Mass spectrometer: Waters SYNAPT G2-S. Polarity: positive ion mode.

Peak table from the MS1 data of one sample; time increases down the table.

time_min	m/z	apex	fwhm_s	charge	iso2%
20.85	429.2335	4.4e2	33	-	-
20.85	479.7445	3.7e2	51	-	-
20.85	315.8800	3.1e2	36	-	-
20.85	509.7573	2.7e2	39	-	-
20.85	459.7923	2.3e2	28	-	-
20.90	403.8082	4.4e2	104	-	-
20.90	539.2815	3.1e2	72	-	-
20.90	280.8698	3.0e2	16	-	-
20.90	281.8572	3.0e2	41	-	-
20.90	391.8211	2.9e2	36	-	-
20.98	462.2696	8.0e2	36	-	-
20.98	576.2375	5.7e2	120	-	-
20.98	348.0720	4.8e2	36	-	-
20.98	389.8045	4.7e2	51	-	-
20.98	424.7923	4.6e2	64	-	-
20.98	375.8436	4.2e2	36	-	-
20.98	319.8468	4.1e2	39	-	-
20.98	389.7814	3.8e2	39	-	-
20.98	371.8265	3.6e2	36	-	-
20.98	376.8591	3.2e2	31	-	-
20.98	380.8263	3.1e2	67	-	-
20.98	374.8179	2.6e2	41	-	-
21.04	379.8229	7.1e2	64	-	-
21.04	297.8378	5.8e2	33	-	-
21.04	368.8335	4.4e2	35	-	-
21.04	167.9181	4.2e2	39	-	-
21.04	381.8169	3.9e2	128	-	-
21.04	427.7696	3.7e2	59	-	-
21.04	387.8410	3.5e2	80	-	-
21.04	347.8214	3.4e2	36	-	-
21.04	377.8482	2.9e2	61	-	-
21.04	311.8649	2.7e2	36	-	-
21.04	350.8835	2.1e2	24	-	-
21.12	379.7882	4.7e2	72	-	-
21.12	418.8773	3.9e2	123	-	-
21.12	470.7921	3.8e2	36	-	-
21.12	507.7451	3.4e2	64	-	-
21.12	246.8628	3.3e2	41	-	-
21.12	408.8307	3.1e2	31	-	-
21.12	315.8491	2.0e2	39	-	-
21.18	295.8710	6.7e2	174	-	-
21.18	337.8565	6.2e2	52	-	-
21.18	357.8479	5.8e2	39	-	-
21.18	341.8330	5.2e2	72	-	-
21.18	309.9370	4.4e2	79	-	-
21.18	319.8520	2.8e2	72	-	-
21.18	349.8109	2.6e2	39	-	-
21.18	410.8157	2.5e2	36	-	-
21.23	258.8863	5.1e2	72	-	-
21.23	330.8438	4.7e2	48	-	-
21.23	281.8633	4.1e2	61	-	-
21.23	411.8022	3.7e2	48	-	-
21.23	218.8695	3.7e2	36	-	-
21.23	425.7850	3.2e2	28	-	-
21.23	451.7455	3.0e2	20	-	-
21.23	310.8737	2.8e2	31	-	-
21.23	385.8115	2.5e2	44	-	-
21.31	362.9224	4.5e2	48	-	-
21.31	554.2567	4.3e2	49	-	-
21.31	417.7748	4.1e2	21	-	-
21.31	592.2084	3.9e2	56	-	-
21.31	467.7903	3.8e2	20	-	-
21.31	421.8192	2.9e2	20	-	-
21.31	457.8011	2.6e2	31	-	-
21.37	402.8117	6.0e2	51	-	-
21.37	474.7722	4.6e2	108	-	-
21.37	368.8393	4.2e2	25	-	-
21.37	461.7666	4.1e2	41	-	-
21.37	462.7781	4.0e2	44	-	-
21.37	257.1459	4.0e2	76	-	-
21.37	317.8153	2.9e2	28	-	-
21.37	537.7743	2.9e2	69	-	-
21.37	330.8715	2.5e2	28	-	-
21.37	490.7758	2.0e2	25	-	-
21.37	491.7330	1.6e2	20	-	-
21.45	267.8754	6.8e2	36	-	-
21.45	469.7953	5.9e2	191	-	-
21.45	309.8694	5.4e2	116	-	-
21.45	387.8073	5.4e2	153	-	-
21.45	397.8002	4.9e2	71	-	-
21.45	560.2580	4.8e2	104	-	-
21.45	369.8382	4.7e2	40	-	-
21.45	392.8220	4.7e2	48	-	-
21.45	390.8202	4.0e2	69	-	-
21.45	387.8375	3.7e2	80	-	-
21.45	376.8506	3.5e2	151	-	-
21.45	457.7680	3.4e2	104	-	-
21.45	469.7574	2.8e2	52	-	-
21.45	367.7990	2.7e2	41	-	-
21.51	317.8578	9.9e2	36	-	-
21.51	313.8851	6.8e2	61	-	-
21.51	357.8077	5.1e2	67	-	-
21.51	376.8432	4.6e2	36	-	-
21.51	266.9152	4.4e2	100	-	-
21.51	397.8258	3.6e2	44	-	-
21.51	269.9138	3.6e2	52	-	-
21.51	280.9045	3.4e2	51	-	-
21.51	613.1608	3.2e2	51	-	-
21.51	479.7506	2.8e2	31	-	-
21.51	386.8078	2.7e2	52	-	-
